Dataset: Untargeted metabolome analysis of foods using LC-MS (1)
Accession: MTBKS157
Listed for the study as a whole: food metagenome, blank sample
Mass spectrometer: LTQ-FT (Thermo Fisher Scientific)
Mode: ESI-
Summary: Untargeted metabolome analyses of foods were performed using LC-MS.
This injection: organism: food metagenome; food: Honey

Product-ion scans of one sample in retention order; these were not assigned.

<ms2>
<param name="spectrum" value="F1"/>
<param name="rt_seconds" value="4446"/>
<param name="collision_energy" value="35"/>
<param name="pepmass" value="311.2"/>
<mz>183.0 184.0 223.3 235.3 253.3 265.2 267.2 275.2 291.3 293.3</mz>
<intensity>25.8 4.0 76.8 19.8 8.2 9.2 4.8 26.7 4.3 100.0</intensity>
</ms2>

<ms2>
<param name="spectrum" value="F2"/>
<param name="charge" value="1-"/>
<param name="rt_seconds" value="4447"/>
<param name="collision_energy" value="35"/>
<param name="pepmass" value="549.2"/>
<mz>266.3 464.9 486.4 499.2 503.2 505.4 531.2 540.1</mz>
<intensity>4.7 4.2 3.4 5.4 100.0 6.8 4.2 7.0</intensity>
</ms2>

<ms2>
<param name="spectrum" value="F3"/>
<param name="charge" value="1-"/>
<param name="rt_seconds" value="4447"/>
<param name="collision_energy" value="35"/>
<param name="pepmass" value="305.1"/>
<mz>113.0 125.0 126.9 143.0 161.1 214.9 277.1 286.2 287.3 288.3</mz>
<intensity>3.4 3.9 3.1 11.4 5.5 3.6 3.7 100.0 30.9 3.8</intensity>
</ms2>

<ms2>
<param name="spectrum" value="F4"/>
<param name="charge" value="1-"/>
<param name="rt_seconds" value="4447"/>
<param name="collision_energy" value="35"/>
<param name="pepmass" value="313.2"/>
<mz>224.3 225.1 241.3 251.2 269.2 294.3 295.2</mz>
<intensity>9.4 6.8 4.8 100.0 26.4 8.5 10.6</intensity>
</ms2>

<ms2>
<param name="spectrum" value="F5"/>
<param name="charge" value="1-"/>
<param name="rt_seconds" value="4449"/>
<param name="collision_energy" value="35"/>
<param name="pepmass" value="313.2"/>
<mz>224.3 225.2 241.3 251.2 269.2 276.3 294.3 295.2</mz>
<intensity>4.9 9.2 5.3 100.0 34.3 3.0 7.5 6.1</intensity>
</ms2>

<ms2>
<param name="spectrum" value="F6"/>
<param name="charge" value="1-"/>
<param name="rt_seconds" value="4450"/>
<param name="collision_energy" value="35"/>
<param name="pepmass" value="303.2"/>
<mz>285.2</mz>
<intensity>100.0</intensity>
</ms2>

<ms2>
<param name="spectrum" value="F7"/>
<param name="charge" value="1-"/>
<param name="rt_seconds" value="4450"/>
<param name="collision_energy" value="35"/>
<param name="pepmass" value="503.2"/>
<mz>161.0 179.1 221.1 262.8 323.3 341.1 457.2 459.8 484.4 485.3</mz>
<intensity>89.4 54.9 48.3 26.0 100.0 46.1 41.9 31.0 36.0 57.6</intensity>
</ms2>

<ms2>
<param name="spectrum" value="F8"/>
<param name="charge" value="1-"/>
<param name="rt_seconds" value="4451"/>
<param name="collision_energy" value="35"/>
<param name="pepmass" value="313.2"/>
<mz>225.3 241.3 251.2 269.2 294.3 295.2</mz>
<intensity>8.2 5.7 100.0 35.6 5.9 3.9</intensity>
</ms2>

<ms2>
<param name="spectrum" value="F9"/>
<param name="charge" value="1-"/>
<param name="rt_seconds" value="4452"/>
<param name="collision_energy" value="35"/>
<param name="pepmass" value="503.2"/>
<mz>161.0 179.0 221.0 263.3 323.1 341.3 455.1 457.3 459.1 485.3</mz>
<intensity>76.2 80.7 31.3 26.4 100.0 70.8 37.5 62.7 30.4 27.9</intensity>
</ms2>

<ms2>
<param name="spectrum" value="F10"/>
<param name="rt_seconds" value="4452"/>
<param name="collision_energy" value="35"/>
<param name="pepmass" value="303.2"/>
<mz>285.2</mz>
<intensity>100.0</intensity>
</ms2>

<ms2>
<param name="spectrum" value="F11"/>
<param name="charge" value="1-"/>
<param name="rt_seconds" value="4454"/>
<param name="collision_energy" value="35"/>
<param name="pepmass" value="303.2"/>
<mz>285.2</mz>
<intensity>100.0</intensity>
</ms2>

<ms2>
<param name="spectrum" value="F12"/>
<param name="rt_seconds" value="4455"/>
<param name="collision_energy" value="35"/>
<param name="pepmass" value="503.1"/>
<mz>161.0 178.9 221.1 281.0 323.1 341.2 415.4 435.0 460.5 485.2</mz>
<intensity>30.7 28.9 66.9 51.2 100.0 74.1 17.7 17.3 21.0 77.6</intensity>
</ms2>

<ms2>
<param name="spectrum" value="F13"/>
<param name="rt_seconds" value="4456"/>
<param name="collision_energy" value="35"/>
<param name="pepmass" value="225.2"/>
<mz>179.0 181.3 207.1</mz>
<intensity>100.0 6.2 73.2</intensity>
</ms2>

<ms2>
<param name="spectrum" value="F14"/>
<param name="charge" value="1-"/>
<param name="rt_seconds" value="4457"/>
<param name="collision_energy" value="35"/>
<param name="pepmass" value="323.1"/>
<mz>100.9 113.0 143.0 161.0 178.9 203.1 221.0 233.0 235.2 305.2</mz>
<intensity>21.3 23.5 26.4 100.0 15.3 12.8 16.3 89.1 9.3 47.0</intensity>
</ms2>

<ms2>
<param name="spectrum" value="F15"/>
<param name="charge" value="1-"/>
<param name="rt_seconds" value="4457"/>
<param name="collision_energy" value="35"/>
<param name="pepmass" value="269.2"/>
<mz>225.2 251.2</mz>
<intensity>100.0 4.6</intensity>
</ms2>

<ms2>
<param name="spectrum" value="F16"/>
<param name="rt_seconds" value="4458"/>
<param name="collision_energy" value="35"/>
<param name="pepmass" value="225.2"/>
<mz>179.0 181.0 207.2</mz>
<intensity>100.0 10.4 64.3</intensity>
</ms2>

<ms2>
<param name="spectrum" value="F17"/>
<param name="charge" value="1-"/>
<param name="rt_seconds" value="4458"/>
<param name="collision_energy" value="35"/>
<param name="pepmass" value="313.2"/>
<mz>226.3 242.3 251.2 252.2 269.3 270.3 295.3 296.3</mz>
<intensity>6.9 4.7 48.0 100.0 21.2 35.6 4.0 3.4</intensity>
</ms2>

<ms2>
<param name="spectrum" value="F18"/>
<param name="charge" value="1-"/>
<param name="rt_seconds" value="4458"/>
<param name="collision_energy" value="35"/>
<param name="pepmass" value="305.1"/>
<mz>125.0 142.9 160.9 214.9 261.2 277.3 286.2 287.2 288.3</mz>
<intensity>3.9 9.8 4.2 5.9 15.5 3.2 100.0 43.5 3.7</intensity>
</ms2>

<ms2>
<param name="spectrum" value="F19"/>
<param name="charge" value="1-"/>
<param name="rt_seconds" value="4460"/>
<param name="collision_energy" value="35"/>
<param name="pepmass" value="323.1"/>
<mz>101.0 112.9 118.9 143.0 160.9 179.0 203.1 221.0 233.1 305.0</mz>
<intensity>28.6 35.4 8.6 27.2 98.1 19.9 14.5 17.4 100.0 50.2</intensity>
</ms2>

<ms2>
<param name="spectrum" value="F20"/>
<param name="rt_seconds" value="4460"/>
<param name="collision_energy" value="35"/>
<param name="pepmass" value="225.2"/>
<mz>178.9 181.2 197.3 207.1 209.0</mz>
<intensity>100.0 6.1 3.4 66.3 3.5</intensity>
</ms2>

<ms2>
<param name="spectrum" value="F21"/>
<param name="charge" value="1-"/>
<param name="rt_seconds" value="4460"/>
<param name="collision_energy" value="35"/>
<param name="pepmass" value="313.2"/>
<mz>225.3 226.2 241.3 242.3 251.2 252.2 269.1 270.1 295.2 300.2</mz>
<intensity>7.0 7.9 6.0 6.0 58.3 100.0 20.0 38.3 6.5 3.8</intensity>
</ms2>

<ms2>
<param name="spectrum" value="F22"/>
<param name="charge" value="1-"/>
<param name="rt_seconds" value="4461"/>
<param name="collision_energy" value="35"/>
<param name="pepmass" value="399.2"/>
<mz>311.4 327.4 337.3 353.1 355.3 381.2</mz>
<intensity>10.3 8.1 100.0 3.8 56.2 5.7</intensity>
</ms2>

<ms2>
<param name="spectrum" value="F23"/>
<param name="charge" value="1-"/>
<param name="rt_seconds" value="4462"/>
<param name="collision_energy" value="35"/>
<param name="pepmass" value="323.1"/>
<mz>101.0 112.9 143.0 161.0 179.0 203.0 221.1 233.1 235.1 305.2</mz>
<intensity>24.3 31.4 26.2 100.0 18.7 17.3 16.2 98.2 9.2 41.5</intensity>
</ms2>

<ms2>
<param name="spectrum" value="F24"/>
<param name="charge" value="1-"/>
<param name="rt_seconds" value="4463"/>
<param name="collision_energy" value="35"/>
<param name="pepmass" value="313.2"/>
<mz>225.1 226.3 241.3 242.3 251.2 252.2 269.2 270.1 295.2</mz>
<intensity>5.4 6.3 3.1 7.0 53.2 100.0 16.5 33.4 3.7</intensity>
</ms2>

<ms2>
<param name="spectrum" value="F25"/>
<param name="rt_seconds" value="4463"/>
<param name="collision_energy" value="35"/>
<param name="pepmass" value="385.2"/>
<mz>309.3 339.2 341.3 349.5 367.3</mz>
<intensity>100.0 5.2 8.0 3.4 11.5</intensity>
</ms2>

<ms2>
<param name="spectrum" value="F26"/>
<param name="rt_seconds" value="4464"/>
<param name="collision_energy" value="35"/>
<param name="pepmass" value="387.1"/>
<mz>310.3 311.4 322.8 341.1 342.3 343.2 359.0 368.3 369.2 371.5</mz>
<intensity>16.9 12.5 7.6 100.0 13.8 8.8 6.4 14.3 32.9 7.7</intensity>
</ms2>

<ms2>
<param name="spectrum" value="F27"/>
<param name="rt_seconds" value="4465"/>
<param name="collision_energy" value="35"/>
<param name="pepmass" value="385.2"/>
<mz>265.4 309.3 339.2 341.2 367.2</mz>
<intensity>4.2 100.0 6.2 6.6 15.1</intensity>
</ms2>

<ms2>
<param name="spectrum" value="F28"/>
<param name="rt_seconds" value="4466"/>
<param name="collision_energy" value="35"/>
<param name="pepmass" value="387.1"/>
<mz>262.9 267.2 310.3 311.3 322.6 341.2 342.5 343.2 359.4 369.2</mz>
<intensity>4.7 4.9 20.0 18.5 4.6 100.0 8.1 7.9 10.7 34.0</intensity>
</ms2>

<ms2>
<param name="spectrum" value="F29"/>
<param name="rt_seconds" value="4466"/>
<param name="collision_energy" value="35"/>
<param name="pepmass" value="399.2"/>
<mz>311.3 325.1 327.4 337.4 353.3 355.4 381.2</mz>
<intensity>15.6 3.4 6.2 100.0 4.5 69.7 13.8</intensity>
</ms2>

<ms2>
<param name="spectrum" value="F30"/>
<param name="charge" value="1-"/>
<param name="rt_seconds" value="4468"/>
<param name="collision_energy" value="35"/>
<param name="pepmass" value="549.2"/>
<mz>271.2 306.4 345.4 369.2 469.6 489.5 503.2 505.2 527.0 531.2</mz>
<intensity>3.1 6.7 3.6 3.7 4.1 4.1 100.0 5.0 3.5 15.1</intensity>
</ms2>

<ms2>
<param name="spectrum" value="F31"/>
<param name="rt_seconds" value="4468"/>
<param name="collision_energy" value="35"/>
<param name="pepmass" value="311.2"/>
<mz>171.1 182.9 184.0 201.1 223.2 249.3 267.3 275.2 293.3 311.2</mz>
<intensity>15.3 71.4 15.1 31.5 34.5 10.5 10.4 27.8 100.0 11.2</intensity>
</ms2>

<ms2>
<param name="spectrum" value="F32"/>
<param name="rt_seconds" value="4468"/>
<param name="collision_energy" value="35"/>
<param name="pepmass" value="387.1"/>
<mz>160.9 173.4 309.8 310.5 311.3 325.3 341.1 342.5 343.5 369.2</mz>
<intensity>3.8 3.6 5.8 3.7 7.7 4.1 100.0 8.9 8.4 54.1</intensity>
</ms2>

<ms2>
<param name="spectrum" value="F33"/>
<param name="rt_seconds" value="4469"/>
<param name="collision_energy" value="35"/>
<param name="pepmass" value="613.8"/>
<mz>264.3 406.7 467.4 479.4 485.5 541.5 550.0 555.3 569.6 577.5</mz>
<intensity>37.0 48.9 41.3 46.3 53.6 31.9 37.5 31.3 100.0 31.9</intensity>
</ms2>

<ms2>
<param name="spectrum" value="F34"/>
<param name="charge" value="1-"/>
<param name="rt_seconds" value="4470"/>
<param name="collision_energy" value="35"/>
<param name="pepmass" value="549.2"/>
<mz>461.3 484.8 489.8 502.6 503.3 511.4 531.4</mz>
<intensity>3.2 4.7 3.0 14.8 100.0 5.7 5.8</intensity>
</ms2>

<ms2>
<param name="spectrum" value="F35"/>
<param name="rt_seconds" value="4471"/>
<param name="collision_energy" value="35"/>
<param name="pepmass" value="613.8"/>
<mz>478.3 493.0 499.5 539.2 544.4 569.2 570.3 584.4 595.4 596.3</mz>
<intensity>21.7 30.5 19.7 28.2 36.9 41.5 53.4 23.4 100.0 46.5</intensity>
</ms2>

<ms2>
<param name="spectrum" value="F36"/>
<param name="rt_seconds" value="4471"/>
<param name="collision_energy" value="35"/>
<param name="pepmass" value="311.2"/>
<mz>183.0 184.0 196.9 201.1 223.1 249.3 267.3 275.3 293.3 311.1</mz>
<intensity>97.7 20.4 11.9 30.4 24.9 12.3 17.7 18.4 100.0 22.2</intensity>
</ms2>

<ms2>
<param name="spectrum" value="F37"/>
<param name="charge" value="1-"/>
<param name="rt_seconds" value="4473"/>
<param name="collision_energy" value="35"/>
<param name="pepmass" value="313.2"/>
<mz>225.3 241.2 251.2 269.3 295.3</mz>
<intensity>5.4 6.1 100.0 29.7 4.3</intensity>
</ms2>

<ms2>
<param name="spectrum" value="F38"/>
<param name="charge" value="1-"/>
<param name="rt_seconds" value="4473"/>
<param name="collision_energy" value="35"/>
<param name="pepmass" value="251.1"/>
<mz>124.0 180.2 207.2 208.2 209.2 223.1 224.2 233.1 234.1 251.2</mz>
<intensity>26.0 5.1 100.0 24.0 11.2 11.7 6.7 5.6 5.0 52.1</intensity>
</ms2>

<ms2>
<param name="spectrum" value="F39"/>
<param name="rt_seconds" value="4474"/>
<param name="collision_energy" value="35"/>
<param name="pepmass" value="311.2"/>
<mz>183.1 184.0 201.0 223.2 241.2 265.3 267.2 275.3 293.2 311.3</mz>
<intensity>86.8 11.0 11.9 15.5 18.4 8.9 16.1 19.3 100.0 25.0</intensity>
</ms2>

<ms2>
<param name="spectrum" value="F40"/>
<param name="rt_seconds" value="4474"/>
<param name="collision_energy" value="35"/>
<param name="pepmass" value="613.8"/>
<mz>283.2 353.2 411.3 435.3 470.0 554.7 567.0 578.2 595.5 596.5</mz>
<intensity>33.3 17.7 21.8 25.0 31.2 34.2 29.9 27.4 100.0 23.6</intensity>
</ms2>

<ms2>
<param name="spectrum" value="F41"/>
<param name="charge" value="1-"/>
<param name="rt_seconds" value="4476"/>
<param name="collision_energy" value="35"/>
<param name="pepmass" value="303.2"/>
<mz>285.2</mz>
<intensity>100.0</intensity>
</ms2>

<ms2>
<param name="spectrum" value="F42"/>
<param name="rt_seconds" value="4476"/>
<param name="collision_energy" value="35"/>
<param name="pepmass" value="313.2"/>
<mz>225.2 241.2 251.2 253.2 269.2 293.9 295.3</mz>
<intensity>8.1 5.5 100.0 3.2 33.2 3.6 10.5</intensity>
</ms2>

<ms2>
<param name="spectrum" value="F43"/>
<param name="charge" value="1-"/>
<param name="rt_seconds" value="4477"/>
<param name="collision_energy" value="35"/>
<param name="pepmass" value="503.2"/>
<mz>161.1 179.0 221.1 323.1 341.1 457.3 459.1 460.1 484.5 485.4</mz>
<intensity>20.3 30.0 34.6 100.0 60.6 50.3 38.6 28.4 24.2 39.1</intensity>
</ms2>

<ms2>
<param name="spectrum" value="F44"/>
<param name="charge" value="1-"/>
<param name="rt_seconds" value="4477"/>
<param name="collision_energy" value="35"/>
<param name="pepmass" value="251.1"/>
<mz>123.9 207.2 208.2 209.1 210.1 222.3 223.2 224.2 233.1 251.2</mz>
<intensity>36.5 86.9 35.4 10.7 8.6 10.7 14.2 7.2 8.1 100.0</intensity>
</ms2>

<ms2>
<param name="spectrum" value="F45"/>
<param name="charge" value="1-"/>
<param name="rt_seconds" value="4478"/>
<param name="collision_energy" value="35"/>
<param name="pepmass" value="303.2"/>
<mz>285.2</mz>
<intensity>100.0</intensity>
</ms2>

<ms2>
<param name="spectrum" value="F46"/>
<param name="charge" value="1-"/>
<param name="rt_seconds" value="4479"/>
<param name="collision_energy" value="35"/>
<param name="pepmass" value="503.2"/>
<mz>161.0 179.0 221.0 323.1 341.2 457.3 459.3 468.2 475.2 485.4</mz>
<intensity>36.6 40.6 23.3 100.0 31.6 42.5 66.2 28.8 14.8 34.5</intensity>
</ms2>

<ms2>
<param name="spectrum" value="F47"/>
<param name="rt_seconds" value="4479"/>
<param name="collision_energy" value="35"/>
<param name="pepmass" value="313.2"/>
<mz>183.1 225.2 241.2 251.2 269.2 294.4 295.3</mz>
<intensity>3.3 3.8 5.8 100.0 27.6 6.1 7.3</intensity>
</ms2>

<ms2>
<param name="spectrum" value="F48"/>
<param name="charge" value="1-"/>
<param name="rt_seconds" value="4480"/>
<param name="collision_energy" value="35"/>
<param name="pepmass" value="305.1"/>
<mz>143.0 161.0 261.1 286.2 287.3 288.3</mz>
<intensity>6.1 3.2 4.7 100.0 29.8 3.9</intensity>
</ms2>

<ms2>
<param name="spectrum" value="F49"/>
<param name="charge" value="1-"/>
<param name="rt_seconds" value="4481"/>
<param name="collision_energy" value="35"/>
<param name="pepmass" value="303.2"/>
<mz>285.2 287.2</mz>
<intensity>100.0 3.7</intensity>
</ms2>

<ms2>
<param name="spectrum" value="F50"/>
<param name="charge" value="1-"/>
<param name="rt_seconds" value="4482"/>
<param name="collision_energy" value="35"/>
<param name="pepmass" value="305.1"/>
<mz>143.0 261.2 286.2 287.3</mz>
<intensity>6.3 4.5 100.0 28.7</intensity>
</ms2>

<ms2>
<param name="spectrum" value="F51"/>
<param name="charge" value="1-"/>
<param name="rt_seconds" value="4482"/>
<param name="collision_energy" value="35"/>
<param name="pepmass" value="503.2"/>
<mz>161.1 178.9 221.1 323.2 341.1 413.4 443.1 457.3 459.0 485.2</mz>
<intensity>49.6 35.4 27.5 100.0 81.3 61.5 23.4 60.7 36.3 47.5</intensity>
</ms2>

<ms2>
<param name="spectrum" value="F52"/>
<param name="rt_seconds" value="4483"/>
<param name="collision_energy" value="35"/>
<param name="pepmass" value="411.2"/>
<mz>323.4 339.3 349.3 365.1 367.3</mz>
<intensity>11.7 7.5 100.0 8.9 47.4</intensity>
</ms2>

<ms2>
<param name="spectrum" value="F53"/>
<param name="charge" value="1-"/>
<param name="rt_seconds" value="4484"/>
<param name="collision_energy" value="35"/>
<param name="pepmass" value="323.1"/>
<mz>100.9 112.9 143.0 160.9 178.9 203.0 221.2 233.1 235.1 305.1</mz>
<intensity>23.7 30.5 28.1 100.0 18.6 10.1 12.8 79.8 10.3 55.7</intensity>
</ms2>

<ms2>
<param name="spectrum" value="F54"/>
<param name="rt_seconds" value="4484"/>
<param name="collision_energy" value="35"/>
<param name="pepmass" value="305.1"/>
<mz>142.9 161.0 179.0 215.0 285.5 286.2 287.3 288.3</mz>
<intensity>3.5 3.3 3.4 4.0 3.6 100.0 37.4 3.0</intensity>
</ms2>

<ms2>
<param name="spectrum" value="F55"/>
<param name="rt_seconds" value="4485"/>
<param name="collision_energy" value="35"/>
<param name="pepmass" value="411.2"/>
<mz>305.3 323.3 339.4 349.3 365.2 367.4</mz>
<intensity>3.7 9.2 7.1 100.0 10.1 50.5</intensity>
</ms2>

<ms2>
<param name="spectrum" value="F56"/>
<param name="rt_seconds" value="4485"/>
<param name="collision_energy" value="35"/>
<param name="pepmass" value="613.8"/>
<mz>308.3 340.9 498.6 567.1 567.8 568.4 584.3 594.9 595.6 596.4</mz>
<intensity>72.6 74.1 58.2 86.7 100.0 83.5 77.6 67.9 99.3 63.7</intensity>
</ms2>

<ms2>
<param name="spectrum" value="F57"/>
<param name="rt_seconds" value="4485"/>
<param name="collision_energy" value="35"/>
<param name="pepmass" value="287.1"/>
<mz>112.8 125.0 178.9 197.1 225.3 242.2 243.1 256.9 269.1 270.1</mz>
<intensity>10.7 15.1 15.8 10.3 9.6 16.7 28.1 10.1 100.0 13.9</intensity>
</ms2>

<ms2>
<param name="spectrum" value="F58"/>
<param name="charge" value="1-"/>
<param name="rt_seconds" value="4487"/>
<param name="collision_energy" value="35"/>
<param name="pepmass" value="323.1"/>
<mz>101.0 113.0 130.9 143.0 161.0 179.0 221.1 233.1 235.2 305.1</mz>
<intensity>20.7 36.9 9.4 22.9 100.0 17.6 18.5 80.7 8.9 56.6</intensity>
</ms2>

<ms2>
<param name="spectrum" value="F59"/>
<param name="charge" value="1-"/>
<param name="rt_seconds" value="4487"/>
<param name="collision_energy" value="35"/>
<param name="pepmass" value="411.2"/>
<mz>323.4 339.3 349.4 365.1 367.3</mz>
<intensity>12.4 6.0 100.0 7.5 49.4</intensity>
</ms2>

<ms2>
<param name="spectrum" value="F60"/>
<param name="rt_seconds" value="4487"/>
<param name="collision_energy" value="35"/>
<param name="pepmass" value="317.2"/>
<mz>299.2</mz>
<intensity>100.0</intensity>
</ms2>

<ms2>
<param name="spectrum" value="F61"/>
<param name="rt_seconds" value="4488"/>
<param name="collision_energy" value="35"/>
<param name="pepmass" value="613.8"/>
<mz>369.3 468.1 520.8 534.0 569.4 586.1 591.2 595.3 596.6 604.3</mz>
<intensity>23.4 30.2 32.4 31.0 37.1 29.6 30.3 30.3 100.0 43.3</intensity>
</ms2>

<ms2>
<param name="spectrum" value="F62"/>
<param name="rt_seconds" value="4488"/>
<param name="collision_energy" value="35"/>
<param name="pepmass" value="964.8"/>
<mz>606.3 623.4 708.0 752.0 778.6 815.5 886.1 891.6 927.9 946.1</mz>
<intensity>53.9 34.8 49.5 37.1 100.0 56.2 58.0 57.0 95.2 56.0</intensity>
</ms2>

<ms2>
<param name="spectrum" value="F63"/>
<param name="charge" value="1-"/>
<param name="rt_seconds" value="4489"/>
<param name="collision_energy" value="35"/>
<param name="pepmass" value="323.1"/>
<mz>100.9 113.0 143.1 161.0 178.9 203.1 221.1 233.0 275.2 305.2</mz>
<intensity>17.3 31.5 20.7 100.0 17.2 7.5 12.1 91.8 10.3 56.3</intensity>
</ms2>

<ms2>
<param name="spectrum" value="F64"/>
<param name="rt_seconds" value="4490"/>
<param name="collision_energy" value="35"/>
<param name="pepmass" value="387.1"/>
<mz>297.4 341.1 342.2 343.2 345.3 350.9 359.1 368.3 369.2</mz>
<intensity>3.0 100.0 8.0 6.3 3.0 4.9 3.3 5.4 24.2</intensity>
</ms2>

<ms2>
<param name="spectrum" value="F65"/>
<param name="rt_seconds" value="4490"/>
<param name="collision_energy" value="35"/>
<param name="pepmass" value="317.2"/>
<mz>273.1 299.2</mz>
<intensity>3.6 100.0</intensity>
</ms2>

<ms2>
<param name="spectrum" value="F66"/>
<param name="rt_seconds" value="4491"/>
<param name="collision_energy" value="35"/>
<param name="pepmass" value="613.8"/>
<mz>428.6 451.4 491.2 528.8 554.0 569.4 570.2 586.3 595.2 599.3</mz>
<intensity>37.2 34.9 28.0 29.9 100.0 71.9 47.2 37.5 69.4 32.8</intensity>
</ms2>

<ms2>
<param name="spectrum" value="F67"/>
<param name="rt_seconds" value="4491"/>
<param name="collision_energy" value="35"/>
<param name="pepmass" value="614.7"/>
<mz>329.3 451.6 516.9 527.0 547.9 568.2 570.5 579.6 596.1 597.2</mz>
<intensity>64.6 61.4 90.8 50.8 50.7 82.1 53.7 94.5 100.0 84.4</intensity>
</ms2>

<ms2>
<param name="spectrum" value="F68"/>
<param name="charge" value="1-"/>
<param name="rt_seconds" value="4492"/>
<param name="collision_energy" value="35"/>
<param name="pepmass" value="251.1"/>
<mz>143.0 178.5 193.2 207.1 208.2 209.1 222.1 223.1 233.2 251.2</mz>
<intensity>2.9 3.0 4.4 17.6 7.6 10.1 6.3 9.6 7.9 100.0</intensity>
</ms2>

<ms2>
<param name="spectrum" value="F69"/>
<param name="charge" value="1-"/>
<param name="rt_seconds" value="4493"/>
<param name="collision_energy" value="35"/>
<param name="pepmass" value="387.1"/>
<mz>303.4 322.9 325.3 327.5 341.1 342.3 343.2 368.4 369.3 371.4</mz>
<intensity>3.8 6.1 4.1 3.8 100.0 11.3 6.9 3.5 23.3 3.6</intensity>
</ms2>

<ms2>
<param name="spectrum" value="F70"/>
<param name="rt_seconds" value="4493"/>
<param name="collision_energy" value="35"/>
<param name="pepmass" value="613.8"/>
<mz>258.1 360.8 397.5 435.1 478.4 481.1 553.3 554.0 567.1 595.2</mz>
<intensity>61.3 89.2 100.0 62.1 55.5 58.7 68.2 90.8 97.5 97.5</intensity>
</ms2>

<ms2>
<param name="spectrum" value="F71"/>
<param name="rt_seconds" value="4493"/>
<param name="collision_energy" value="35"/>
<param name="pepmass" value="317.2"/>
<mz>299.2</mz>
<intensity>100.0</intensity>
</ms2>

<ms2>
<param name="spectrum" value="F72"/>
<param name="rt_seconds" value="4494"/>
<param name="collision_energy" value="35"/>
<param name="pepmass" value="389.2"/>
<mz>159.0 219.2 261.2 275.3 289.2 303.4 327.1 343.2 353.3 371.2</mz>
<intensity>19.9 20.3 28.8 29.3 35.0 20.8 16.4 63.9 19.7 100.0</intensity>
</ms2>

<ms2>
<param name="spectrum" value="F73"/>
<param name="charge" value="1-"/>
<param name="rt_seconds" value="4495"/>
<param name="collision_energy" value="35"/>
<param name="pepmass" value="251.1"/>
<mz>96.9 149.0 206.2 207.2 208.1 222.3 223.3 232.2 233.2 251.1</mz>
<intensity>4.6 3.0 3.1 20.9 11.9 6.3 7.8 5.2 7.1 100.0</intensity>
</ms2>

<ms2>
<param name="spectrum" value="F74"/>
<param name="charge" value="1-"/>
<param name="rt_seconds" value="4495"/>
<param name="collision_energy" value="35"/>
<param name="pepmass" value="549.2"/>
<mz>281.3 323.1 369.2 371.2 481.0 491.9 503.2 505.5 530.7</mz>
<intensity>4.1 4.6 14.3 5.2 5.9 5.0 100.0 4.1 7.6</intensity>
</ms2>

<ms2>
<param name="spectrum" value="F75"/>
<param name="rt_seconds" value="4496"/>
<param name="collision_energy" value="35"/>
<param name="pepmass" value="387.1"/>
<mz>283.3 322.9 340.6 341.2 343.1 353.3 359.3 368.3 369.1 371.4</mz>
<intensity>3.2 4.8 12.9 100.0 6.6 3.9 5.6 3.5 27.3 6.9</intensity>
</ms2>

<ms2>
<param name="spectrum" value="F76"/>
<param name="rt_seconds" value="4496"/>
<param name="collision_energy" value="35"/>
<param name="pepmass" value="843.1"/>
<mz>339.3 607.1 637.6 697.4 752.7 797.1 806.3 823.9 825.8 826.5</mz>
<intensity>55.2 41.4 100.0 28.5 61.9 77.6 45.1 92.0 83.4 31.2</intensity>
</ms2>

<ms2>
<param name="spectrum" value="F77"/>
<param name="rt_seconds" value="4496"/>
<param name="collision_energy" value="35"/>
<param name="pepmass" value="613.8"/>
<mz>294.3 303.3 341.1 552.2 566.6 567.9 569.4 591.4 594.9 613.8</mz>
<intensity>23.3 35.2 23.6 38.0 33.4 41.5 100.0 25.5 50.7 32.9</intensity>
</ms2>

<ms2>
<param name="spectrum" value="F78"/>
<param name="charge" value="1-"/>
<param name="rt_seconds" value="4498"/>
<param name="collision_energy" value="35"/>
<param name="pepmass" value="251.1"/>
<mz>88.9 101.0 178.9 207.3 208.2 209.1 222.0 223.1 233.1 251.1</mz>
<intensity>2.6 2.7 2.6 16.1 7.0 4.1 8.2 11.1 6.8 100.0</intensity>
</ms2>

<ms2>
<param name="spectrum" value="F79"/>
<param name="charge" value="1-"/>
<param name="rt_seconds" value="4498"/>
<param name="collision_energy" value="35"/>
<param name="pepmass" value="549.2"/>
<mz>269.3 351.3 361.9 369.2 443.0 471.2 490.3 503.3 518.4 531.2</mz>
<intensity>5.5 4.6 3.4 13.2 9.6 5.9 3.4 100.0 4.8 14.5</intensity>
</ms2>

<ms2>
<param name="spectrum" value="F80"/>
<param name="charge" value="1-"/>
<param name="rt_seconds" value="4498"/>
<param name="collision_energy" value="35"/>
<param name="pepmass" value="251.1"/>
<mz>98.2 124.1 207.2 208.2 209.3 222.5 223.4 224.2 233.1 251.2</mz>
<intensity>7.7 8.1 38.5 13.7 36.3 11.7 14.8 9.9 19.9 100.0</intensity>
</ms2>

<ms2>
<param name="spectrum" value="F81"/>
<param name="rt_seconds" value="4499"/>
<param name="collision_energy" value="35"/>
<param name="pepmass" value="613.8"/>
<mz>272.8 385.0 422.3 494.2 499.3 523.4 533.5 567.1 594.9 595.6</mz>
<intensity>46.5 33.3 50.9 65.3 40.5 46.7 37.5 100.0 91.7 56.0</intensity>
</ms2>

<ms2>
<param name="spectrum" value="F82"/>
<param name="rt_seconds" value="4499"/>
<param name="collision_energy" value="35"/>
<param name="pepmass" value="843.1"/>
<mz>339.4 445.1 469.5 500.4 528.2 735.1 745.2 752.5 805.0 824.4</mz>
<intensity>67.9 43.3 18.4 59.2 15.9 12.5 18.4 100.0 21.2 14.2</intensity>
</ms2>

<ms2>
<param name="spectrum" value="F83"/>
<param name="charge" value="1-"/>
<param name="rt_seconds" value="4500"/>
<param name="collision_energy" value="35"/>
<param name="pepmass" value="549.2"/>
<mz>340.3 369.2 425.2 469.2 503.2 513.5 530.5 531.3</mz>
<intensity>5.8 16.4 5.8 5.0 100.0 8.4 3.7 8.3</intensity>
</ms2>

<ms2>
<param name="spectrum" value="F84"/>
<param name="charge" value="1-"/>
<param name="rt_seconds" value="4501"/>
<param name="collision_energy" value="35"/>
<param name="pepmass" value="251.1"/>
<mz>180.1 182.2 207.1 208.0 209.3 222.2 223.3 233.3 234.2 251.1</mz>
<intensity>7.5 9.5 26.4 19.4 28.4 7.6 10.5 14.7 14.3 100.0</intensity>
</ms2>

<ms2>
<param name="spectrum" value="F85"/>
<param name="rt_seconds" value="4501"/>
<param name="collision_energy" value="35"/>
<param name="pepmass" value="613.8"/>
<mz>271.3 361.4 372.6 405.2 524.5 556.6 567.0 568.1 596.5 604.3</mz>
<intensity>54.1 54.3 86.5 56.4 48.9 57.1 100.0 60.2 45.9 65.6</intensity>
</ms2>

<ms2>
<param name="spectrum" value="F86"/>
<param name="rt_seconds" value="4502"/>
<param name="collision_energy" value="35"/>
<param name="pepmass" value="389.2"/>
<mz>233.2 247.1 261.3 275.1 289.3 303.3 329.4 343.1 345.3 371.5</mz>
<intensity>37.6 47.5 47.4 32.8 56.0 68.2 48.5 60.2 55.8 100.0</intensity>
</ms2>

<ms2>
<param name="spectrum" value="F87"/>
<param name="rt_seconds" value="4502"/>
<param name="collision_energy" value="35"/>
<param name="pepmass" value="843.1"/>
<mz>455.3 465.3 500.0 545.6 680.4 696.4 758.2 796.4 797.1 825.3</mz>
<intensity>28.5 43.3 33.6 42.2 43.2 44.3 100.0 36.0 50.8 36.3</intensity>
</ms2>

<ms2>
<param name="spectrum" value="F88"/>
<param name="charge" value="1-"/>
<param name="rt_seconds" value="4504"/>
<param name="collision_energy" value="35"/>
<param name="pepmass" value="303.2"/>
<mz>285.2</mz>
<intensity>100.0</intensity>
</ms2>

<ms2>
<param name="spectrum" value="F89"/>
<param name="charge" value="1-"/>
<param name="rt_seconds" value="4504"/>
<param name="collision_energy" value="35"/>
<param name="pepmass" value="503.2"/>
<mz>160.9 179.0 221.2 262.9 323.2 341.2 456.9 459.1 459.9 485.2</mz>
<intensity>20.6 30.2 15.0 18.5 100.0 27.6 38.5 30.8 12.7 25.9</intensity>
</ms2>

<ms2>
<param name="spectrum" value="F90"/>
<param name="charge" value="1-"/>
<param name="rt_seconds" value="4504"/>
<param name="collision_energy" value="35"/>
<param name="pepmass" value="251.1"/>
<mz>93.0 95.0 188.2 195.4 207.1 208.2 209.2 223.0 233.2 251.2</mz>
<intensity>5.6 7.9 5.9 16.8 19.1 33.2 22.9 11.1 7.2 100.0</intensity>
</ms2>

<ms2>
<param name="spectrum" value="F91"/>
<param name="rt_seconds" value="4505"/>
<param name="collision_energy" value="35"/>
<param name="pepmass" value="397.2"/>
<mz>309.2 321.2 323.1 325.3 335.3 350.9 353.3 379.4</mz>
<intensity>14.0 25.3 23.2 8.9 100.0 16.5 52.9 4.2</intensity>
</ms2>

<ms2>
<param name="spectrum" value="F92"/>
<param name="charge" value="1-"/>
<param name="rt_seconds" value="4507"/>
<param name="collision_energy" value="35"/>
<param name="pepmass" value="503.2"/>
<mz>161.2 178.8 221.0 323.2 341.0 443.3 457.2 457.9 459.1 460.4</mz>
<intensity>22.8 23.3 31.3 100.0 63.3 22.4 46.0 26.5 38.3 22.6</intensity>
</ms2>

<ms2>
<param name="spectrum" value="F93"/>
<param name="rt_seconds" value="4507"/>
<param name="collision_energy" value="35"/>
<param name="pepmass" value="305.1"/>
<mz>112.8 127.0 128.8 143.0 160.9 215.0 245.1 275.1 286.2 287.2</mz>
<intensity>9.7 11.1 6.5 30.0 10.4 8.8 8.2 10.2 100.0 80.2</intensity>
</ms2>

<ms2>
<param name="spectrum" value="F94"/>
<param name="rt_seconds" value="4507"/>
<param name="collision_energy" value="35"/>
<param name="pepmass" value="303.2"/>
<mz>285.2</mz>
<intensity>100.0</intensity>
</ms2>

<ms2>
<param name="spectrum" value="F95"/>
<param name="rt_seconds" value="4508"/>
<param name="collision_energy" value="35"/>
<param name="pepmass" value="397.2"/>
<mz>309.4 321.3 323.2 325.3 335.4 351.1 353.2 379.2</mz>
<intensity>6.2 28.5 19.3 5.6 100.0 13.1 38.3 5.6</intensity>
</ms2>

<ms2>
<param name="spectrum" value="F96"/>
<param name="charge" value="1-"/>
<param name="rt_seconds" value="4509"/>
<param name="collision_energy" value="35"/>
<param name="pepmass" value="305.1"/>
<mz>113.0 125.0 127.0 143.0 185.1 259.1 275.1 285.6 286.3 287.2</mz>
<intensity>13.2 18.1 14.9 18.3 11.8 13.9 13.9 15.3 100.0 46.0</intensity>
</ms2>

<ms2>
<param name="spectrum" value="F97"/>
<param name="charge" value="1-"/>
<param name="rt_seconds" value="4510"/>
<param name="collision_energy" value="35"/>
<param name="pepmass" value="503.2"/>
<mz>161.0 221.2 262.8 323.1 341.0 457.2 467.3 472.4 473.0 484.9</mz>
<intensity>33.3 42.6 34.0 100.0 35.5 34.2 35.6 19.9 16.2 22.2</intensity>
</ms2>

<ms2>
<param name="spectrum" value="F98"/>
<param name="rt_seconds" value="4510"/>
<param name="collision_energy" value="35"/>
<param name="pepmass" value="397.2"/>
<mz>309.3 321.3 323.2 325.3 335.4 351.0 353.2 379.2</mz>
<intensity>12.1 59.9 18.9 7.4 100.0 16.6 52.5 4.2</intensity>
</ms2>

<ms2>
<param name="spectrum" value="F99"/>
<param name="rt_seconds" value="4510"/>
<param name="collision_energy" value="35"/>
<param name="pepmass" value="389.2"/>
<mz>247.2 261.2 275.2 289.3 303.7 315.3 343.2 345.3 353.1 371.4</mz>
<intensity>22.2 27.1 28.7 25.9 17.6 21.7 26.3 15.1 13.1 100.0</intensity>
</ms2>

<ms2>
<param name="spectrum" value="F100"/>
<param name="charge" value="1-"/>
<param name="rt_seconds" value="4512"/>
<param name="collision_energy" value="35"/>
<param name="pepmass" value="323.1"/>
<mz>100.9 112.9 142.9 161.0 179.1 203.1 221.0 233.0 235.2 305.1</mz>
<intensity>23.2 31.5 21.6 100.0 18.6 14.2 13.1 89.2 10.6 49.1</intensity>
</ms2>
